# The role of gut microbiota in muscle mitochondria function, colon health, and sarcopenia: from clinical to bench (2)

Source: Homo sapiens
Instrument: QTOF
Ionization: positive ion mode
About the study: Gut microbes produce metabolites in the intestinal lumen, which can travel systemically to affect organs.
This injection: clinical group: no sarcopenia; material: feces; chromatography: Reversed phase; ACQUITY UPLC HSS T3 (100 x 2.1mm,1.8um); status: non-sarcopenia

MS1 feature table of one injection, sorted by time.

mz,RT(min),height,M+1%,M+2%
101.0,2.44,2.3e2,-,-
247.1,2.45,8.9e2,-,-
293.2,2.45,5.4e2,-,-
99.0,2.45,4.1e2,-,-
97.1,2.45,4.0e2,-,-
107.1,2.45,3.9e2,-,-
137.1,2.45,3.4e2,-,-
271.1,2.46,1.2e3,-,-
293.1,2.46,8.6e2,-,-
257.1,2.46,8.2e2,-,-
265.2,2.46,5.4e2,-,-
316.2,2.46,4.7e2,-,-
263.1,2.46,4.5e2,-,-
87.0,2.46,2.5e2,-,-
321.2,2.46,6.2e2,-,-
239.1,2.46,3.9e2,-,-
364.2,2.46,3.6e2,-,-
273.0,2.46,3.4e2,-,-
181.1,2.46,3.1e2,-,-
225.1,2.46,2.7e2,-,-
268.2,2.47,6.0e2,-,-
90.1,2.47,6.0e2,-,-
211.1,2.47,5.3e2,-,-
224.1,2.47,5.0e2,-,-
130.1,2.47,4.1e2,-,-
294.2,2.48,8.9e2,-,-
232.1,2.48,6.3e2,-,-
141.1,2.48,4.4e2,-,-
192.1,2.49,1.3e3,-,-
209.2,2.49,5.5e2,-,-
296.2,2.49,4.7e2,-,-
69.1,2.49,3.1e2,-,-
85.1,2.49,2.7e2,-,-
367.1,2.49,2.5e2,-,-
103.1,2.50,8.8e2,-,-
141.0,2.51,5.9e2,-,-
323.2,2.51,5.4e2,-,-
303.1,2.51,5.3e2,-,-
72.0,2.51,3.9e2,-,-
283.1,2.51,3.4e2,-,-
236.1,2.51,7.4e2,-,-
260.1,2.51,6.5e2,-,-
127.1,2.51,5.7e2,-,-
295.2,2.51,5.6e2,-,-
380.1,2.51,4.4e2,-,-
234.1,2.51,3.7e2,-,-
254.1,2.51,3.3e2,-,-
238.1,2.51,3.1e2,-,-
303.2,2.52,1.2e3,-,-
81.1,2.52,7.0e2,-,-
196.1,2.52,5.2e2,-,-
393.2,2.52,3.9e2,-,-
311.2,2.52,3.5e2,-,-
320.1,2.53,1.4e3,-,-
248.1,2.53,6.6e2,-,-
118.1,2.53,5.5e2,-,-
112.1,2.53,4.9e2,-,-
116.0,2.53,3.6e2,-,-
280.1,2.53,2.9e2,-,-
286.1,2.54,7.1e2,-,-
250.1,2.55,1.4e3,-,-
235.1,2.55,5.8e2,-,-
182.1,2.55,4.9e2,-,-
104.1,2.55,4.4e2,-,-
331.2,2.55,4.4e2,-,-
231.1,2.56,1.4e3,-,-
120.1,2.56,6.8e2,-,-
251.2,2.56,5.7e2,-,-
414.2,2.56,4.8e2,-,-
109.1,2.56,3.6e2,-,-
290.0,2.56,3.6e2,-,-
181.1,2.56,3.4e2,-,-
184.1,2.56,8.2e2,-,-
190.0,2.56,6.9e2,-,-
325.2,2.56,6.1e2,-,-
251.1,2.56,4.8e2,-,-
237.2,2.56,4.3e2,-,-
249.2,2.56,4.2e2,-,-
291.2,2.56,3.9e2,-,-
295.1,2.56,2.9e2,-,-
309.2,2.57,5.8e2,-,-
195.1,2.57,4.6e2,-,-
153.1,2.58,7.0e2,-,-
217.2,2.58,3.0e2,-,-
270.1,2.59,1.1e3,-,-
281.2,2.59,8.1e2,-,-
386.2,2.59,7.1e2,-,-
71.0,2.59,5.6e2,-,-
367.1,2.59,4.4e2,-,-
362.2,2.59,3.5e2,-,-
116.1,2.59,3.5e2,-,-
281.2,2.59,3.2e2,-,-
316.2,2.60,7.4e2,-,-
251.1,2.60,4.5e2,-,-
125.0,2.60,4.1e2,-,-
308.1,2.60,3.9e2,-,-
179.1,2.60,3.2e2,-,-
274.1,2.60,2.8e2,-,-
230.1,2.61,1.5e3,-,-
314.2,2.61,1.2e3,-,-
114.1,2.61,9.7e2,-,-
297.2,2.61,6.9e2,-,-
339.2,2.61,5.0e2,-,-
114.1,2.61,4.8e2,-,-
111.0,2.61,3.5e2,-,-
223.1,2.61,3.3e2,-,-
335.1,2.61,3.0e2,-,-
282.2,2.61,2.4e2,-,-
207.1,2.62,9.4e2,-,-
139.1,2.62,4.8e2,-,-
267.2,2.62,3.6e2,-,-
153.1,2.63,7.8e2,-,-
151.1,2.63,6.7e2,-,-
227.1,2.63,4.7e2,-,-
130.1,2.63,4.6e2,-,-
279.2,2.63,3.1e2,-,-
139.1,2.63,2.8e2,-,-
285.1,2.64,1.4e3,-,-
160.1,2.64,4.8e2,-,-
172.1,2.64,4.6e2,-,-
141.1,2.64,3.3e2,-,-
220.1,2.65,3.8e2,-,-
155.1,2.65,2.5e2,-,-
293.1,2.65,2.7e2,-,-
348.1,2.66,6.2e2,-,-
290.0,2.66,5.3e2,-,-
89.1,2.66,5.0e2,-,-
138.1,2.66,4.9e2,-,-
254.1,2.66,3.4e2,-,-
319.2,2.67,1.5e3,-,-
295.2,2.67,1.1e3,-,-
260.1,2.67,3.5e2,-,-
273.0,2.67,3.3e2,-,-
325.2,2.68,1.7e3,-,-
252.2,2.68,6.4e2,-,-
126.0,2.68,3.5e2,-,-
214.1,2.68,3.3e2,-,-
313.2,2.68,3.3e2,-,-
464.2,2.69,5.5e2,-,-
127.1,2.69,3.5e2,-,-
97.1,2.69,2.8e2,-,-
336.2,2.70,4.9e2,-,-
197.1,2.70,7.1e2,-,-
323.2,2.70,3.0e2,-,-
239.1,2.71,1.6e3,26,-
163.1,2.71,8.9e2,-,-
179.1,2.71,4.8e2,-,-
218.1,2.71,3.1e2,-,-
142.1,2.72,1.3e3,-,-
309.2,2.72,1.1e3,-,-
359.2,2.72,5.0e2,-,-
318.2,2.73,4.5e2,-,-
407.2,2.73,3.9e2,-,-
72.0,2.73,3.2e2,-,-
257.0,2.74,1.2e3,-,-
215.1,2.74,8.0e2,-,-
125.0,2.74,3.6e2,-,-
127.1,2.74,3.1e2,-,-
264.1,2.75,1.5e3,-,-
260.1,2.75,7.5e2,-,-
141.0,2.75,5.4e2,-,-
130.1,2.75,3.3e2,-,-
160.1,2.75,3.9e2,-,-
167.1,2.75,3.7e2,-,-
180.1,2.75,3.0e2,-,-
152.0,2.76,9.4e2,-,-
153.1,2.76,8.4e2,-,-
188.1,2.76,6.9e2,-,-
267.2,2.76,6.0e2,-,-
120.1,2.76,6.0e2,-,-
241.1,2.76,4.8e2,-,-
180.1,2.76,4.3e2,-,-
156.1,2.76,3.6e2,-,-
332.2,2.76,3.1e2,-,-
268.1,2.77,1.2e3,-,-
143.0,2.77,9.2e2,-,-
345.2,2.77,6.6e2,-,-
137.1,2.77,5.9e2,-,-
79.1,2.77,4.4e2,-,-
288.1,2.77,4.3e2,-,-
136.9,2.77,4.2e2,-,-
289.1,2.77,3.0e2,-,-
241.1,2.78,7.4e2,-,-
290.1,2.78,6.4e2,-,-
331.1,2.78,4.7e2,-,-
174.1,2.78,4.0e2,-,-
123.1,2.78,2.6e2,-,-
307.2,2.79,6.5e2,-,-
334.2,2.79,4.2e2,-,-
95.1,2.79,3.3e2,-,-
327.1,2.80,3.2e2,-,-
309.2,2.80,2.8e2,-,-
144.1,2.80,9.2e2,-,-
345.2,2.80,6.3e2,-,-
229.1,2.80,6.0e2,-,-
335.2,2.80,4.9e2,-,-
105.0,2.80,4.5e2,-,-
290.1,2.80,3.8e2,-,-
307.2,2.80,3.5e2,-,-
155.1,2.80,3.4e2,-,-
298.1,2.81,9.2e2,-,-
318.2,2.81,6.5e2,-,-
367.2,2.81,6.1e2,-,-
389.2,2.81,5.9e2,-,-
141.1,2.81,5.5e2,-,-
167.1,2.81,4.6e2,-,-
379.1,2.81,3.8e2,-,-
127.1,2.81,3.7e2,-,-
329.2,2.81,3.7e2,-,-
252.1,2.81,2.6e2,-,-
208.1,2.82,5.6e2,-,-
136.1,2.82,3.3e2,-,-
93.1,2.82,2.8e2,-,-
196.1,2.83,8.3e2,-,-
227.1,2.83,4.2e2,-,-
269.1,2.83,2.9e2,-,-
195.1,2.84,6.7e2,-,-
295.2,2.84,6.0e2,-,-
91.1,2.84,5.9e2,-,-
113.0,2.84,3.7e2,-,-
130.2,2.85,1.5e3,-,-
239.1,2.85,9.7e2,-,-
229.1,2.85,8.4e2,-,-
218.2,2.85,7.9e2,-,-
247.1,2.85,7.3e2,-,-
253.1,2.85,6.5e2,-,-
233.1,2.85,6.2e2,-,-
81.0,2.85,4.3e2,-,-
241.2,2.85,3.7e2,-,-
293.1,2.85,3.4e2,-,-
302.2,2.85,8.2e2,-,-
324.2,2.85,4.7e2,-,-
199.1,2.85,3.3e2,-,-
341.2,2.85,2.5e2,-,-
358.2,2.86,1.2e3,-,-
363.2,2.86,1.2e3,-,-
188.1,2.86,6.0e2,-,-
175.0,2.86,4.9e2,-,-
141.1,2.86,4.3e2,-,-
247.1,2.87,1.0e3,-,-
358.2,2.87,9.7e2,-,-
288.2,2.87,6.1e2,-,-
227.1,2.87,5.7e2,-,-
286.1,2.87,4.7e2,-,-
360.2,2.87,4.6e2,-,-
209.1,2.87,4.6e2,-,-
197.1,2.87,4.6e2,-,-
263.1,2.87,4.3e2,-,-
204.1,2.87,4.2e2,-,-
95.1,2.87,4.0e2,-,-
111.1,2.87,3.3e2,-,-
310.2,2.87,3.0e2,-,-
272.9,2.87,3.0e2,-,-
308.2,2.89,3.8e2,-,-
269.1,2.89,3.4e2,-,-
191.1,2.90,1.3e3,-,-
292.2,2.90,6.8e2,-,-
181.0,2.90,1.3e3,-,-
506.2,2.90,5.0e2,-,-
291.2,2.90,3.4e2,-,-
315.1,2.90,2.9e2,-,-
239.1,2.91,4.2e2,-,-
192.2,2.92,4.2e2,-,-
127.1,2.92,3.6e2,-,-
171.1,2.93,1.6e3,-,-
169.1,2.93,1.0e3,-,-
165.1,2.93,4.2e2,-,-
94.0,2.93,3.7e2,-,-
285.1,2.93,3.5e2,-,-
95.1,2.93,2.9e2,-,-
225.1,2.94,7.3e2,-,-
255.1,2.94,4.7e2,-,-
104.1,2.94,4.1e2,-,-
541.3,2.94,3.7e2,-,-
269.1,2.94,3.6e2,-,-
241.1,2.94,3.6e2,-,-
313.2,2.94,3.4e2,-,-
295.2,2.94,2.6e2,-,-
221.2,2.95,1.6e3,-,-
263.1,2.95,7.0e2,-,-
213.1,2.95,6.8e2,-,-
306.0,2.95,5.1e2,-,-
72.1,2.95,4.9e2,-,-
321.0,2.95,4.7e2,-,-
308.2,2.95,4.2e2,-,-
123.5,2.95,3.9e2,-,-
113.1,2.95,3.9e2,-,-
252.1,2.95,2.8e2,-,-
274.2,2.95,2.6e2,-,-
209.1,2.95,1.3e3,-,-
114.5,2.95,1.2e3,-,-
231.0,2.95,1.1e3,-,-
239.1,2.95,1.0e3,-,-
437.1,2.95,6.8e2,-,-
453.1,2.95,5.2e2,-,-
166.1,2.95,5.0e2,-,-
287.0,2.95,4.7e2,-,-
134.1,2.95,4.0e2,-,-
84.1,2.95,3.8e2,-,-
148.0,2.95,3.4e2,-,-
252.1,2.95,2.8e2,-,-
215.1,2.95,2.7e2,-,-
421.2,2.96,1.4e3,-,-
296.2,2.96,6.4e2,-,-
141.1,2.96,4.7e2,-,-
95.1,2.96,4.3e2,-,-
243.1,2.96,4.2e2,-,-
271.1,2.96,3.5e2,-,-
184.1,2.96,3.1e2,-,-
137.0,2.96,3.0e2,-,-
299.2,2.97,9.4e2,-,-
321.1,2.97,5.1e2,-,-
139.1,2.97,5.0e2,-,-
175.0,2.97,3.6e2,-,-
313.2,2.98,3.1e2,-,-
336.2,2.99,9.8e2,-,-
174.1,2.99,5.7e2,-,-
193.2,2.99,4.4e2,-,-
156.1,2.99,4.3e2,-,-
85.1,2.99,3.5e2,-,-
241.1,2.99,3.4e2,-,-
328.2,2.99,3.3e2,-,-
195.1,3.00,7.3e2,-,-
345.2,3.00,4.7e2,-,-
196.1,3.00,4.3e2,-,-
304.2,3.00,3.3e2,-,-
326.2,3.00,3.0e2,-,-
284.2,3.00,8.7e2,-,-
131.9,3.00,5.3e2,-,-
316.2,3.00,4.1e2,-,-
310.2,3.00,3.8e2,-,-
137.0,3.00,3.6e2,-,-
185.1,3.01,1.8e3,-,-
323.1,3.01,1.5e3,-,-
273.2,3.01,9.0e2,-,-
411.2,3.01,6.7e2,-,-
340.2,3.01,6.7e2,-,-
309.1,3.02,4.8e2,-,-
126.1,3.02,4.4e2,-,-
522.2,3.02,3.5e2,-,-
281.1,3.02,3.1e2,-,-
83.0,3.02,2.8e2,-,-
113.1,3.03,1.1e3,-,-
265.1,3.03,8.7e2,-,-
95.1,3.03,7.6e2,-,-
229.1,3.03,7.3e2,-,-
273.1,3.03,3.7e2,-,-
223.0,3.04,1.4e3,-,-
217.2,3.04,8.5e2,-,-
153.1,3.04,8.3e2,-,-
207.1,3.04,6.9e2,-,-
264.1,3.04,4.6e2,-,-
513.2,3.05,9.4e2,-,-
299.2,3.05,5.1e2,-,-
71.0,3.05,4.2e2,-,-
125.1,3.05,3.5e2,-,-
327.2,3.05,2.8e2,-,-
435.2,3.05,7.3e2,-,-
146.1,3.05,4.5e2,-,-
297.2,3.05,3.6e2,-,-
267.1,3.06,1.1e3,-,-
402.2,3.06,9.2e2,-,-
407.2,3.06,7.5e2,-,-
456.2,3.06,5.8e2,-,-
109.1,3.06,4.5e2,-,-
307.1,3.06,3.5e2,-,-
111.0,3.06,3.1e2,-,-
236.2,3.07,7.2e2,-,-
339.2,3.07,7.2e2,-,-
297.1,3.07,3.2e2,-,-
194.2,3.08,1.6e3,-,-
371.2,3.08,1.6e3,-,-
409.2,3.08,1.4e3,-,-
183.1,3.08,8.9e2,-,-
127.0,3.08,8.6e2,-,-
214.1,3.08,5.5e2,-,-
144.1,3.08,4.2e2,-,-
247.2,3.08,3.0e2,-,-
168.0,3.08,3.0e2,-,-
312.1,3.09,7.7e2,33,-
279.2,3.10,1.1e3,-,-
350.2,3.10,9.1e2,-,-
275.1,3.10,6.5e2,-,-
203.2,3.10,3.9e2,-,-
160.0,3.10,3.7e2,-,-
243.1,3.10,2.5e2,-,-
311.1,3.10,5.0e2,-,-
283.1,3.10,3.5e2,-,-
395.2,3.10,3.5e2,-,-
329.2,3.10,2.9e2,-,-
614.3,3.11,6.4e2,-,-
330.2,3.11,5.7e2,-,-
551.3,3.11,5.7e2,-,-
373.2,3.11,4.3e2,-,-
285.1,3.11,4.1e2,-,-
171.1,3.11,3.6e2,-,-
273.2,3.11,3.3e2,-,-
167.1,3.12,1.1e3,-,-
207.1,3.12,8.5e2,-,-
223.1,3.12,7.3e2,-,-
